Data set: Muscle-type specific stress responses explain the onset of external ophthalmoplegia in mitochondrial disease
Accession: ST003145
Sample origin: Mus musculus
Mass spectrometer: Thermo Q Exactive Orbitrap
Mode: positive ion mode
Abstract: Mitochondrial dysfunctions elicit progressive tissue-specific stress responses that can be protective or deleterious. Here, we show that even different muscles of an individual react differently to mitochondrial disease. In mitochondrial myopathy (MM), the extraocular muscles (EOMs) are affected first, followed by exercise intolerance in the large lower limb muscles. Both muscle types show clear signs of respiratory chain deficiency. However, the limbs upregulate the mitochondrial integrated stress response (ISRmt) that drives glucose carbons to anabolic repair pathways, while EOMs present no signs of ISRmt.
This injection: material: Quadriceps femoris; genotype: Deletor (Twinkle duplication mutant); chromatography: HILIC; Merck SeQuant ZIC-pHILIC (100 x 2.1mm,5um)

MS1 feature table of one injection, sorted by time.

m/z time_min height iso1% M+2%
334.223 2.34 2.5e5 - -
260.149 2.34 2.4e5 - -
214.217 2.34 2.4e5 - -
192.102 2.34 2.2e5 - -
358.892 2.34 2.0e5 - -
165.112 2.36 1.5e6 - -
446.260 2.36 1.4e6 24 -
69.045 2.36 1.3e6 - -
153.102 2.36 9.7e5 - -
292.212 2.36 7.4e5 - -
343.130 2.36 6.5e5 - -
128.950 2.36 6.0e5 - -
182.139 2.36 5.9e5 - -
175.147 2.36 4.7e5 - -
162.091 2.36 4.4e5 - -
113.096 2.36 4.3e5 - -
165.102 2.36 4.2e5 - -
218.175 2.36 4.0e5 - -
176.107 2.36 3.8e5 - -
257.074 2.36 3.5e5 - -
322.132 2.36 3.3e5 - -
148.112 2.36 3.0e5 - -
198.113 2.36 2.8e5 - -
175.097 2.36 2.5e5 - -
174.211 2.36 2.1e5 - -
260.222 2.38 2.7e6 14 -
190.144 2.38 1.1e6 - -
182.081 2.38 8.5e5 - -
248.222 2.38 6.3e5 - -
164.074 2.38 6.3e5 - -
278.233 2.38 5.3e5 - -
191.085 2.38 4.9e5 - -
157.123 2.38 2.9e5 - -
188.074 2.38 2.7e5 - -
158.118 2.40 2.7e6 - -
196.133 2.40 2.2e6 12 -
105.042 2.40 1.5e6 - -
321.148 2.40 7.5e5 - -
88.076 2.40 7.1e5 - -
122.097 2.40 6.8e5 - -
219.063 2.40 5.4e5 - -
453.344 2.40 5.4e5 - -
210.134 2.40 4.9e5 - -
218.157 2.40 4.8e5 - -
158.097 2.40 4.6e5 - -
60.045 2.40 4.5e5 - -
313.126 2.40 4.5e5 - -
231.171 2.40 4.4e5 - -
58.065 2.40 4.1e5 - -
308.171 2.40 3.5e5 - -
57.070 2.40 3.1e5 - -
402.233 2.42 2.7e6 17 -
152.107 2.42 2.5e6 - -
192.149 2.42 2.2e6 - -
186.185 2.42 1.2e6 - -
209.139 2.42 1.1e6 - -
141.091 2.42 1.1e6 - -
130.123 2.42 8.3e5 - -
346.223 2.42 7.5e5 - -
179.128 2.42 7.5e5 - -
182.118 2.42 7.3e5 - -
160.097 2.42 7.2e5 - -
148.076 2.42 6.8e5 - -
314.232 2.42 6.0e5 - -
136.076 2.42 4.9e5 - -
232.227 2.42 4.6e5 - -
159.102 2.42 4.6e5 - -
179.064 2.42 4.5e5 - -
141.066 2.42 4.2e5 - -
386.290 2.42 4.0e5 - -
56.050 2.42 4.0e5 - -
238.157 2.42 4.0e5 - -
260.203 2.42 3.9e5 - -
219.123 2.42 3.4e5 - -
134.096 2.42 2.9e5 - -
214.141 2.44 1.4e6 - -
152.084 2.44 1.3e6 - -
225.110 2.44 1.3e6 - -
193.156 2.44 1.0e6 - -
139.087 2.44 9.8e5 - -
356.183 2.44 9.2e5 - -
199.108 2.44 9.2e5 - -
358.259 2.44 8.7e5 - -
156.102 2.44 8.2e5 - -
143.107 2.44 8.2e5 - -
144.102 2.44 7.8e5 - -
290.233 2.44 7.7e5 - -
312.202 2.44 6.8e5 - -
384.274 2.44 6.8e5 - -
360.274 2.44 6.2e5 - -
194.118 2.44 5.3e5 - -
154.081 2.44 5.1e5 - -
220.064 2.44 4.9e5 - -
146.081 2.44 4.8e5 - -
185.129 2.44 4.7e5 - -
298.114 2.44 4.5e5 - -
225.073 2.44 4.4e5 - -
197.081 2.44 4.4e5 - -
241.105 2.44 4.3e5 - -
155.118 2.44 3.7e5 - -
216.191 2.44 3.4e5 - -
204.196 2.44 3.2e5 - -
235.204 2.44 3.2e5 - -
238.165 2.44 3.0e5 - -
296.170 2.44 3.0e5 - -
193.134 2.44 3.0e5 - -
123.081 2.44 2.7e5 - -
134.073 2.44 2.4e5 - -
144.081 2.44 2.2e5 - -
138.091 2.46 2.7e6 - -
270.155 2.46 2.5e6 - -
332.243 2.46 2.2e6 19 -
204.123 2.46 2.2e6 - -
88.076 2.46 2.1e6 - -
275.110 2.46 2.0e6 - -
402.212 2.46 1.9e6 - -
176.128 2.46 1.9e6 - -
319.137 2.46 1.9e6 - -
133.086 2.46 1.8e6 - -
253.128 2.46 1.7e6 - -
89.060 2.46 1.5e6 - -
210.110 2.46 1.4e6 - -
166.087 2.46 1.4e6 - -
174.113 2.46 1.3e6 - -
177.112 2.46 1.2e6 - -
187.097 2.46 1.2e6 - -
297.155 2.46 1.2e6 - -
310.178 2.46 1.2e6 - -
238.144 2.46 1.1e6 - -
169.086 2.46 1.1e6 - -
209.079 2.46 1.0e6 - -
221.170 2.46 8.4e5 43 -
286.201 2.46 7.7e5 - -
160.133 2.46 7.6e5 - -
59.049 2.46 6.7e5 - -
291.145 2.46 6.7e5 - -
127.076 2.46 6.2e5 - -
310.222 2.46 6.2e5 - -
185.092 2.46 6.0e5 - -
279.138 2.46 5.9e5 - -
203.139 2.46 5.7e5 - -
220.154 2.46 5.4e5 - -
299.110 2.46 5.4e5 - -
208.064 2.46 5.3e5 - -
215.139 2.46 5.1e5 - -
164.054 2.46 5.1e5 - -
125.096 2.46 5.0e5 - -
126.091 2.46 5.0e5 - -
137.096 2.46 4.7e5 - -
290.106 2.46 4.6e5 - -
311.121 2.46 4.4e5 - -
208.097 2.46 4.4e5 - -
548.201 2.46 4.3e5 - -
200.128 2.46 4.1e5 - -
95.086 2.46 4.0e5 - -
243.121 2.46 3.5e5 - -
178.086 2.46 3.3e5 - -
143.070 2.46 3.2e5 - -
137.133 2.46 3.1e5 - -
185.114 2.46 2.9e5 - -
140.071 2.46 2.8e5 - -
177.102 2.46 2.6e5 - -
211.095 2.46 2.4e5 - -
183.113 2.46 2.4e5 - -
319.904 2.46 2.3e5 - -
120.081 2.46 2.2e5 - -
246.134 2.46 1.8e5 - -
125.060 2.46 1.7e5 - -
170.118 2.48 2.8e6 - -
188.128 2.48 2.2e6 12 -
304.212 2.48 1.8e6 15 -
152.071 2.48 9.4e5 - -
116.071 2.48 8.7e5 - -
144.066 2.48 8.4e5 - -
168.102 2.48 7.4e5 - -
186.113 2.48 6.8e5 - -
116.107 2.48 6.6e5 - -
182.048 2.48 6.5e5 - -
152.128 2.48 5.3e5 - -
194.081 2.48 5.3e5 - -
288.133 2.48 5.2e5 - -
149.074 2.48 4.2e5 - -
215.103 2.48 4.0e5 - -
155.070 2.48 3.6e5 - -
180.065 2.48 2.7e5 - -
238.108 2.48 2.7e5 - -
285.095 2.48 2.1e5 - -
190.108 2.50 1.4e6 - -
234.077 2.50 1.0e6 - -
269.161 2.50 5.0e5 - -
129.091 2.50 4.3e5 - -
258.170 2.50 4.0e5 - -
124.043 2.50 3.7e5 - -
188.035 2.50 3.4e5 - -
222.095 2.50 2.5e5 - -
209.973 2.50 2.2e5 - -
249.157 2.50 2.1e5 - -
111.081 2.50 2.0e5 - -
100.076 2.52 2.3e6 6 -
104.071 2.52 1.7e6 8 -
